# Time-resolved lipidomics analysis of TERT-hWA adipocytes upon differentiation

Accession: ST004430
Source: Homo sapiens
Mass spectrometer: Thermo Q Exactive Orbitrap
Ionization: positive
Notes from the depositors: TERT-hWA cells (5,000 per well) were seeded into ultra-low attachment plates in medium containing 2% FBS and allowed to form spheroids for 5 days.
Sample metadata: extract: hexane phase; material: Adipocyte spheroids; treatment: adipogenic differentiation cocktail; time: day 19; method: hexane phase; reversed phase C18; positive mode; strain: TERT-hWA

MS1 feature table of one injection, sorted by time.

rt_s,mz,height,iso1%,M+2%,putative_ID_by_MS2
46,300.2018,2.1e7,13,-,C12H26O7 [M+NH4]+
46,256.1756,1.3e7,11,1,C10H22O6 [M+NH4]+
46,344.2279,1.2e7,15,-,C14H30O8 [M+NH4]+
46,283.1753,7.6e6,12,-,
46,284.2069,7.3e6,13,1,
46,388.2542,6.5e6,17,-,
46,432.2807,4.0e6,17,-,
46,261.1119,2.4e6,-,-,
46,476.3069,2.4e6,22,-,
46,284.1875,2.3e6,-,-,
46,328.2330,2.2e6,17,3,
46,328.2132,1.7e6,-,-,
46,314.1810,1.3e6,-,-,
46,520.3332,1.3e6,-,-,C22H50NO12+
46,402.2337,1.1e6,16,-,
46,327.2015,9.9e5,-,-,C14H30O8 [M+H]+
46,446.2603,6.4e5,-,-,
46,270.1549,5.5e5,-,-,
46,460.2758,5.4e5,-,-,
46,372.2401,5.0e5,-,-,
46,490.2863,4.4e5,-,-,
46,253.1281,4.4e5,-,-,
46,310.1553,3.6e5,-,-,
46,282.1720,3.5e5,-,-,
46,504.3018,3.2e5,-,-,
46,374.2388,3.2e5,-,-,
49,264.1444,9.2e6,-,-,C11H22NO6+
49,318.1525,7.3e6,12,-,
49,284.1707,4.7e6,-,-,
49,328.1967,4.4e6,13,7,C13H30NO8+
49,314.2175,4.4e6,13,-,
49,270.1913,3.8e6,-,-,
49,341.2283,3.6e6,18,-,
49,267.1441,3.3e6,-,-,C11H23O7+
49,272.1106,2.8e6,-,-,
49,312.2018,2.4e6,-,-,C13H30NO7+
49,268.1757,2.0e6,-,-,C11H26NO6+
49,298.1862,2.0e6,17,87,C12H28NO7+
49,254.1964,1.7e6,-,-,
49,402.2702,1.6e6,-,-,
49,298.2227,1.5e6,-,-,
49,342.2125,1.4e6,20,77,C14H32NO8+
49,356.2282,1.2e6,-,-,
49,372.2229,1.0e6,-,-,
49,386.2387,9.6e5,18,-,C16H36NO9+
49,282.1913,9.5e5,-,-,
49,254.1601,8.9e5,-,-,
49,446.2964,7.8e5,-,-,
49,342.2485,7.4e5,-,-,
49,372.2592,6.8e5,-,-,
49,416.2491,6.7e5,-,-,
49,326.2174,5.5e5,-,-,
49,283.1516,4.7e5,-,-,
49,282.1549,4.6e5,-,-,
49,253.1648,4.5e5,-,-,
49,490.3227,3.9e5,-,-,
49,400.2545,3.7e5,-,-,
49,430.2652,3.6e5,-,-,
49,252.1808,3.3e5,-,-,
49,310.2044,3.1e5,-,-,
52,251.1856,3.1e6,15,11,C12H27O5+
52,268.2121,1.7e6,-,-,
52,296.2434,1.2e6,-,-,
52,308.2434,7.6e5,-,-,
52,285.1674,7.4e5,-,-,
52,312.2382,7.1e5,-,-,C14H34NO6+
52,444.2445,6.8e5,-,-,C18H38NO11+
52,292.2121,6.6e5,-,-,
52,400.2182,5.5e5,-,-,
52,255.1571,4.9e5,-,-,
52,273.1674,4.8e5,-,-,
52,309.2272,4.3e5,-,-,
52,290.2327,3.8e5,-,-,
52,267.1557,3.7e5,-,-,
52,370.2437,3.0e5,-,-,
54,252.2172,3.3e6,-,-,
54,323.2178,7.8e5,-,-,
54,322.1863,6.9e5,16,-,
54,442.3381,4.5e5,-,-,
54,369.2597,3.7e5,-,-,
54,277.1285,3.2e5,-,-,C12H21O7+
57,353.2284,1.4e6,-,-,
57,262.1288,1.2e6,-,-,C11H20NO6+
57,308.1707,3.9e5,-,-,
60,257.1287,9.0e5,-,-,C15H17N2O2+
60,327.0084,7.0e5,11,100,
60,279.0936,5.0e5,-,-,
60,374.0633,4.6e5,-,-,
60,372.0663,4.4e5,-,-,
79,354.2852,3.9e5,-,-,C17H40NO6+
81,323.2220,3.4e5,15,-,
81,356.2434,3.3e5,19,-,C19H34NO5+
84,348.2383,7.1e6,19,-,
84,320.2070,6.7e6,16,2,C15H30NO6+
84,325.1624,4.8e5,-,-,
89,294.2066,8.9e6,18,-,C17H28NO3+
89,322.2378,8.7e6,20,-,
89,277.1801,5.4e5,-,-,
89,384.2748,3.7e5,24,-,
92,339.2168,4.0e5,-,-,
92,382.2591,3.8e5,22,-,
95,267.1957,3.6e6,17,-,C16H27O3+
95,312.2535,1.7e6,18,-,
97,358.2015,2.6e6,24,3,
97,313.1436,1.2e6,21,-,
108,267.1723,6.2e5,13,-,
111,279.1594,4.5e6,18,2,C16H23O4+
111,324.2171,4.1e6,19,2,C18H30NO4+
111,301.1413,9.9e5,19,-,
111,406.2804,4.0e5,21,-,
111,441.3303,3.7e5,46,-,
113,419.3170,3.1e5,49,-,
116,776.5736,4.5e5,47,11,
119,732.5473,6.8e5,43,12,
121,688.5210,1.0e6,38,9,
124,644.4948,1.5e6,32,8,C32H70NO11+
127,600.4685,1.9e6,34,7,
129,556.4423,2.3e6,32,6,
129,344.2351,1.2e6,20,-,
129,299.1772,6.4e5,20,-,
129,316.2037,4.1e5,19,-,
129,438.3430,3.0e5,25,-,C22H48NO7+
132,434.1700,5.4e5,30,18,
132,634.4529,3.8e5,39,9,C33H64NO10+
132,389.1119,3.2e5,26,18,
135,512.4162,2.9e6,29,5,C26H58NO8+
135,590.4266,7.1e5,38,8,
138,468.3899,3.3e6,27,4,
138,546.4005,1.5e6,32,7,C29H56NO8+
138,448.2909,7.9e5,24,-,
138,403.2330,4.0e5,-,-,
143,424.3635,3.4e6,25,4,
143,502.3743,3.0e6,30,5,C27H52NO7+
143,452.3949,3.6e5,23,-,
146,458.3480,3.7e6,27,5,
146,380.3372,2.7e6,21,3,
146,408.3687,6.4e5,26,-,
146,486.3793,5.9e5,29,-,
146,363.3106,3.3e5,21,-,C20H43O5+
151,414.3218,3.3e6,26,3,
151,336.3109,1.5e6,20,2,
151,442.3531,9.7e5,27,4,
151,364.3423,7.8e5,24,-,
151,368.2798,3.3e5,25,-,
154,370.2954,1.9e6,23,3,C21H40NO4+
154,398.3268,1.3e6,25,3,
157,388.2614,2.1e6,22,-,
157,320.3161,5.2e5,18,-,
159,343.2034,2.5e6,19,-,C18H32O4P+
159,354.3005,3.1e5,21,-,
170,556.4426,3.5e5,29,-,C28H62NO9+
175,512.4164,5.1e5,29,4,C26H58NO8+
181,468.3901,6.5e5,25,-,
181,364.3059,3.2e5,20,-,
183,414.3219,4.4e5,27,-,
186,424.3637,7.3e5,24,-,
189,560.4164,3.6e5,34,-,
191,508.1892,8.9e5,42,25,
191,380.3373,7.6e5,23,-,
191,480.1578,5.5e5,40,24,
191,463.1311,3.9e5,40,24,
197,336.3110,7.3e5,19,-,
197,516.3903,4.8e5,31,-,
202,320.3162,3.1e5,22,-,
205,275.2584,3.2e5,15,-,
207,472.3640,4.9e5,29,-,
210,315.2321,4.6e5,22,-,
218,428.3377,4.4e5,24,-,
234,432.3324,2.3e7,25,4,
234,404.3011,2.1e7,23,3,C21H42NO6+
234,409.2563,7.7e6,23,4,
234,425.2304,2.7e6,23,6,
234,271.1905,1.7e6,18,-,C15H27O4+
234,418.3167,4.5e5,26,-,
234,384.3112,3.0e5,20,-,
242,367.2271,7.2e5,26,-,C24H31O3+
250,412.2849,3.6e5,28,-,
255,554.1767,1.4e6,48,32,
255,582.2079,6.6e5,51,30,
255,496.4214,3.4e5,31,-,C26H58NO7+
260,452.3951,4.3e5,29,-,
266,408.3688,4.8e5,25,-,
268,504.3243,4.6e5,-,-,
276,364.3424,4.4e5,22,-,
314,628.1952,2.0e6,54,40,
314,448.3213,1.4e6,31,-,
314,656.2264,4.9e5,60,41,
322,284.2949,1.1e6,18,-,
333,436.3424,1.8e7,28,4,C26H46NO4+
333,391.2844,1.7e7,26,-,
333,413.2664,8.7e6,26,4,
333,429.2405,2.1e6,26,6,
333,803.5434,5.5e5,47,11,
333,454.2930,3.3e5,36,-,
336,492.4051,3.3e5,34,-,
336,422.3267,3.0e5,29,-,
344,416.3735,3.4e7,27,4,
344,371.3156,3.4e7,24,3,Di(2-ethylhexyl) adipate; C22H42O4 [M+H]+
344,393.2975,1.9e7,23,3,
344,388.3423,1.5e7,25,3,C22H42O4 [M+NH4]+
344,409.2716,2.7e6,21,7,
344,783.5745,1.0e6,50,-,
344,402.3578,8.5e5,17,-,
344,259.1905,8.0e5,17,-,
344,430.3892,3.7e5,-,-,
344,472.4362,3.7e5,-,-,
344,444.4047,3.1e5,-,-,
347,550.3895,3.6e5,-,-,
349,590.3973,5.3e5,-,-,
349,545.3394,3.6e5,36,-,
357,538.1452,2.8e6,46,31,
357,566.1764,4.6e5,47,32,
357,521.1186,3.6e5,45,32,
360,478.1783,7.8e5,41,23,
363,338.3418,4.9e5,24,-,
365,504.3605,5.0e6,33,6,
365,476.3292,3.0e6,31,5,
365,459.3025,9.8e5,32,-,
365,481.2845,8.1e5,33,6,
368,702.2140,2.3e6,64,47,
368,730.2453,4.7e5,64,49,
379,464.3739,2.0e6,31,5,
379,419.3159,1.8e6,28,4,C26H43O4+
379,441.2979,1.4e6,29,5,
379,457.2719,4.0e5,28,-,
389,548.3869,6.9e6,37,7,
389,525.3109,8.7e5,32,-,
392,503.3289,4.7e6,32,6,
392,520.3555,2.8e6,33,6,
392,604.4495,5.9e5,40,-,
392,450.3370,5.1e5,32,-,C30H44NO2+
392,472.3190,3.5e5,33,-,
403,312.3262,5.6e5,23,-,
408,338.3419,4.3e5,20,-,FA 22:1 amide; C22H43NO [M+H]+
411,478.3896,2.3e6,32,6,
411,433.3317,1.9e6,29,4,
411,455.3136,1.7e6,30,4,
411,471.2877,4.8e5,31,6,
421,612.1639,5.5e6,57,39,
421,640.1952,1.0e6,55,43,
424,776.2326,2.0e6,71,55,
424,804.2638,3.6e5,74,60,
427,552.1971,1.5e6,50,30,
427,647.4225,9.6e5,45,-,
427,710.4910,7.1e5,49,-,
437,492.4050,2.0e7,33,6,C30H54NO4+
437,520.4365,3.9e5,36,-,
437,510.3557,3.5e5,34,-,
437,534.4520,3.5e5,35,11,
440,447.3472,2.3e7,31,5,
440,469.3292,1.4e7,31,5,
440,485.3032,3.6e6,30,7,
440,915.6687,2.0e6,62,20,
440,534.3948,4.0e5,42,-,
459,548.4677,5.1e5,40,-,
459,929.6843,4.0e5,59,20,
462,425.3631,4.0e5,27,-,C26H49O4+
467,461.3630,2.9e6,30,6,C29H49O4+
467,506.4209,2.7e6,33,6,C31H56NO4+
467,470.4208,3.3e5,32,-,
469,483.3451,2.4e6,31,6,
469,499.3188,6.2e5,30,7,
483,850.2520,1.4e6,78,68,
486,694.4602,3.6e5,43,-,
491,686.1829,4.3e6,65,49,
491,714.2141,6.4e5,61,47,
496,626.2161,1.7e6,57,40,
504,553.3906,6.1e5,32,-,
504,531.4087,4.7e5,30,-,
545,924.2711,1.0e6,86,74,
556,559.4341,5.1e5,36,-,
556,554.4788,3.3e5,36,-,DG 30:2; C33H60O5 [M+NH4]+
559,760.2018,3.6e6,71,58,
559,616.4369,4.8e5,42,-,
559,788.2330,3.8e5,71,56,
561,738.5229,4.9e5,49,13,
561,547.4000,4.8e5,34,-,
561,569.3820,4.1e5,35,107,
561,647.4229,3.5e5,42,-,
564,700.2349,1.4e6,68,46,
572,536.1662,7.1e6,51,33,
601,998.2900,8.5e5,93,85,
612,509.5049,4.5e5,33,-,C32H65N2O2+
620,553.4235,3.8e5,42,8,
623,531.4416,3.7e5,37,21,C34H59O4+
625,834.2203,2.4e6,81,67,
625,513.3712,5.1e5,34,-,
628,301.1412,6.2e5,-,-,
631,587.4648,2.9e6,40,-,
631,561.4494,7.9e5,36,-,
631,603.4388,7.7e5,39,-,
631,610.5409,4.2e5,-,-,
633,582.5094,2.2e6,41,8,DG 32:2; C35H64O5 [M+NH4]+
633,774.2523,9.6e5,79,61,
633,556.4935,4.1e5,40,-,DG 30:1; C33H62O5 [M+NH4]+
639,663.4539,1.1e8,48,11,Tris(2;4-di-tert-butylphenyl)phosphate; C42H63O4P [M+H]+
639,680.4800,1.0e8,47,11,
639,708.5111,5.2e7,50,12,
639,685.4350,1.9e7,45,11,
639,764.5736,1.3e7,49,13,
639,723.5097,4.9e6,53,13,
639,750.5577,4.4e6,54,17,
639,736.5421,2.8e6,48,14,
639,694.4955,2.0e6,54,15,
639,726.4615,1.7e6,41,13,
639,778.5902,9.5e5,58,16,
639,722.5272,6.7e5,-,-,
639,824.5222,5.5e5,51,14,
639,792.6056,5.0e5,46,-,
639,753.4234,5.0e5,65,-,
639,607.3908,3.7e5,-,-,
642,745.4914,3.3e5,51,-,
644,610.1843,1.4e7,57,39,
644,701.4092,3.9e6,44,13,
661,1072.3085,6.3e5,102,98,
666,537.3955,8.5e5,32,-,
666,532.4402,4.7e5,30,-,
666,603.4603,4.2e5,36,-,
669,624.5205,1.3e6,41,-,C37H66O6 [M+NH4]+
669,629.4760,9.4e5,42,9,
669,598.5050,5.5e5,37,8,C35H64O6 [M+NH4]+
669,652.5519,4.6e5,46,-,
669,645.4498,3.5e5,44,14,
693,908.2396,1.9e6,86,76,
698,848.2722,8.5e5,77,71,
703,537.5360,1.4e7,37,7,
703,559.5177,7.0e6,38,7,
703,582.5936,5.7e6,39,8,
703,638.6562,7.1e5,44,10,
703,575.4915,6.0e5,42,10,
709,684.2033,1.1e7,67,49,
711,632.5040,3.5e5,48,-,
714,615.4962,2.4e6,41,9,
714,610.5409,1.7e6,42,-,
714,631.4700,6.3e5,42,-,
717,358.2014,4.8e5,-,-,
717,1146.3272,4.5e5,109,-,
717,722.5143,3.6e5,61,15,
717,727.4692,3.1e5,50,-,
719,589.4807,5.7e6,39,8,C35H66O5 [M+Na]+
719,584.5254,3.7e6,41,8,DG 32:1; C35H66O5 [M+NH4]+
719,605.4547,1.4e6,36,10,
719,436.3426,1.3e6,29,-,C26H46NO4+
719,612.5568,6.1e5,41,-,
722,679.4314,8.5e5,46,-,
722,724.4891,8.1e5,51,14,
722,563.4653,5.0e5,36,-,
728,744.1706,3.6e5,69,53,
738,324.2170,6.9e5,-,-,C18H30NO4+
744,624.2368,3.4e6,60,40,
746,652.5515,1.4e7,43,-,
746,657.5065,8.6e6,44,10,
746,680.5824,4.2e6,47,11,
746,673.4804,3.0e6,42,13,
757,626.5360,1.1e7,41,9,
757,631.4912,7.1e6,42,9,
757,654.5659,3.8e6,44,10,
757,647.4651,2.4e6,39,12,
757,982.2581,1.5e6,93,85,
757,610.5406,8.2e5,40,-,
757,605.5852,5.6e5,39,-,
760,743.5800,5.6e5,46,13,
760,738.6246,4.9e5,51,15,
763,922.2912,7.6e5,86,77,
768,600.5203,6.4e5,39,-,C35H66O6 [M+NH4]+
768,605.4759,4.2e5,36,-,
773,548.5045,5.0e7,39,8,
773,576.5353,1.3e7,41,9,
773,553.4594,4.3e6,37,8,
773,562.5199,7.5e5,41,-,
776,569.4335,1.2e7,38,9,
776,475.4151,1.7e6,35,7,
776,531.4780,7.7e5,37,-,
776,419.3522,4.0e5,36,-,C27H47O3+
776,548.4603,3.3e5,40,-,
782,758.2222,8.6e6,71,56,
790,429.2406,4.0e5,31,-,
795,643.5278,6.4e5,42,9,
795,638.5725,5.2e5,41,-,C39H76NO5+
798,565.5675,7.9e6,40,8,
798,587.5492,4.1e6,42,8,
798,610.6253,2.7e6,43,9,
798,603.5230,3.7e5,37,-,
800,666.6879,4.6e5,50,-,
803,617.5122,2.3e6,40,10,
803,612.5569,1.5e6,39,8,DG 34:1; C37H70O5 [M+NH4]+
803,633.4861,5.1e5,41,-,
814,591.4966,8.6e5,41,9,
814,586.5413,3.6e5,-,-,
816,1056.2774,1.1e6,104,96,
819,698.2554,4.9e6,68,49,
824,996.3104,6.1e5,97,87,
827,685.5379,4.3e6,46,11,
827,701.5119,1.5e6,46,15,
830,680.5824,7.2e6,46,-,TG 38:2; C41H74O6 [M+NH4]+
830,708.6136,1.9e6,48,-,
835,654.5219,4.7e5,43,-,
835,766.6553,4.2e5,41,21,C46H88NO7+
838,654.5671,1.3e8,44,10,C39H72O6 [M+NH4]+
838,659.5216,3.6e7,42,10,
